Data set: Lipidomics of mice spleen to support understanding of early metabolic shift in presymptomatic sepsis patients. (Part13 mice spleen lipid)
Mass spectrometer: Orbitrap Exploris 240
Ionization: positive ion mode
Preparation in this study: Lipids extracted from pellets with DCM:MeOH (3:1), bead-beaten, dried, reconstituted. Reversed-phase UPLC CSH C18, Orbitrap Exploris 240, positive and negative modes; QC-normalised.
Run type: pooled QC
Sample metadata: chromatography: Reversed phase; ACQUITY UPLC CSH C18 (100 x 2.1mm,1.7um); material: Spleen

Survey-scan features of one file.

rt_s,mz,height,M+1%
78,475.297,4.3e5,48
79,330.337,6.1e6,24
79,572.371,2.8e6,32
79,548.386,8.8e5,35
79,658.510,4.8e5,38
79,644.494,1.2e6,43
79,293.247,5.0e5,26
79,363.310,4.8e5,28
80,584.186,9.6e5,47
80,614.484,5.1e5,37
81,482.136,1.5e6,38
81,510.168,4.4e5,47
81,600.468,1.9e6,39
81,447.099,1.3e6,45
81,518.322,7.6e5,34
81,539.128,5.0e5,-
82,317.247,2.7e6,21
82,357.240,9.7e5,26
82,302.305,6.4e5,-
82,285.221,6.2e5,22
83,556.442,2.3e6,33
83,309.242,1.3e6,-
83,357.049,4.9e5,32
83,476.373,4.5e5,-
83,431.068,5.7e6,38
83,471.060,2.1e6,-
83,494.137,2.0e6,38
83,487.034,1.8e6,-
83,415.037,1.4e6,39
83,530.324,1.2e6,-
83,467.105,8.8e5,-
83,473.058,4.7e5,-
84,426.358,5.7e6,34
84,512.416,3.3e6,-
85,207.033,6.5e6,-
85,503.084,5.5e6,43
85,449.115,5.3e6,-
85,454.293,2.8e6,-
85,432.087,1.6e6,-
86,226.042,5.0e6,-
86,341.108,4.8e6,22
86,375.095,4.5e6,-
86,322.078,3.7e6,-
86,227.040,3.6e6,-
86,462.147,2.8e6,-
86,250.038,2.8e6,-
86,241.074,2.7e6,-
86,229.001,2.4e6,-
86,285.010,1.9e6,-
86,359.029,1.6e6,-
86,267.000,1.6e6,-
86,228.022,1.6e6,-
86,267.036,1.5e6,-
86,209.011,1.4e6,-
86,250.056,1.4e6,-
86,229.019,1.0e6,-
86,283.048,4.6e6,-
86,283.031,3.9e6,-
86,548.301,3.6e6,31
86,468.390,2.8e6,-
86,227.057,1.5e6,-
86,524.164,1.3e6,-
86,268.978,1.2e6,-
86,252.017,1.1e6,-
87,494.173,3.9e6,-
87,495.173,2.7e6,-
87,623.064,9.1e5,-
88,226.060,1.3e6,-
88,552.195,9.3e5,-
89,424.363,2.6e6,-
89,407.337,8.8e5,-
90,480.309,1.3e6,-
91,363.310,2.1e6,23
91,380.337,1.7e6,-
91,452.374,1.2e6,33
91,464.358,9.2e5,50
91,368.352,7.2e5,-
91,436.399,6.7e5,-
91,408.368,4.3e5,-
92,568.155,4.8e6,52
92,505.087,4.2e6,47
92,548.371,1.3e6,32
92,432.068,5.8e5,-
92,480.344,4.6e5,-
92,561.054,9.5e5,52
92,545.079,9.0e5,53
93,388.394,5.5e5,-
94,319.284,1.7e6,18
94,412.378,9.3e5,-
94,336.311,4.9e5,15
94,373.080,3.0e6,24
94,558.134,1.1e6,55
95,710.395,4.6e6,43
95,682.363,2.6e6,38
95,637.305,2.1e6,36
95,595.137,1.3e6,-
95,696.379,5.4e5,43
95,597.135,4.8e5,-
96,482.360,6.7e5,29
97,510.355,6.1e5,24
98,438.298,1.6e6,23
98,584.188,4.3e5,46
100,658.205,1.0e6,54
100,613.147,8.5e5,57
100,596.138,7.2e5,-
100,508.376,9.8e5,27
100,504.389,7.4e5,33
101,532.421,6.6e5,33
101,441.321,6.0e5,26
101,481.314,4.3e5,32
101,381.300,4.2e5,25
103,464.314,6.9e5,27
103,523.097,5.7e6,49
103,505.087,5.5e6,45
103,540.124,4.9e6,46
103,568.155,2.3e6,50
103,429.089,1.2e6,38
103,561.053,1.1e6,44
103,545.079,6.1e5,47
103,582.171,4.7e5,53
104,345.279,7.7e5,27
104,632.173,5.3e5,42
105,462.313,7.3e5,34
107,445.120,5.8e6,41
107,355.070,3.1e6,28
107,524.371,1.2e6,-
107,613.147,7.3e5,55
107,650.439,4.4e5,37
109,369.200,9.6e5,25
110,382.368,3.4e6,26
110,521.118,2.9e6,47
110,373.081,1.3e6,31
110,556.155,1.2e6,49
110,584.188,7.1e5,54
110,561.110,4.3e5,45
111,300.290,6.5e5,16
112,630.174,1.4e6,54
112,672.526,4.4e5,33
113,428.373,6.5e6,27
113,540.124,4.0e6,48
113,506.087,1.4e6,-
113,568.155,3.5e6,47
113,561.053,1.4e6,46
113,545.079,1.0e6,-
113,507.084,9.9e5,33
113,582.171,9.3e5,51
115,408.293,1.7e6,28
115,470.215,9.2e5,30
115,628.499,5.1e5,37
115,369.384,1.3e6,30
116,427.303,7.6e5,20
116,387.310,6.0e5,23
117,224.128,9.4e5,-
117,454.389,1.6e6,-
117,584.473,6.0e5,-
118,314.342,4.5e5,-
119,369.199,1.0e6,-
120,578.104,4.3e6,55
120,248.059,5.8e6,-
120,298.347,5.7e6,-
120,536.166,3.5e6,-
120,267.000,3.4e6,-
120,250.038,1.7e6,-
121,503.107,5.4e6,-
121,268.978,4.4e6,-
121,504.108,3.2e6,-
121,229.001,3.0e6,-
122,482.324,5.9e6,-
122,447.118,5.3e6,-
122,226.042,5.3e6,-
122,429.089,3.7e6,-
122,207.033,2.1e6,-
122,227.451,1.6e6,-
123,581.189,2.5e6,-
123,599.221,2.5e6,-
124,568.191,4.4e6,55
124,518.369,2.7e6,-
126,270.315,1.2e6,-
126,614.143,6.1e6,-
126,597.116,3.8e6,54
126,523.097,3.4e6,45
126,541.122,1.4e6,-
126,480.157,1.1e6,-
126,568.156,9.3e5,-
126,617.143,8.7e5,-
126,569.156,6.7e5,-
126,642.174,6.5e5,-
127,452.395,8.6e5,-
127,481.158,6.6e5,-
129,714.605,1.7e6,50
129,690.140,1.1e6,50
129,892.440,6.9e5,87
129,743.640,4.6e5,-
130,483.225,8.7e5,-
130,897.394,7.1e5,60
130,431.068,6.1e5,-
130,499.189,5.0e5,-
130,913.369,4.4e5,65
130,709.541,4.3e5,-
130,685.578,3.1e6,-
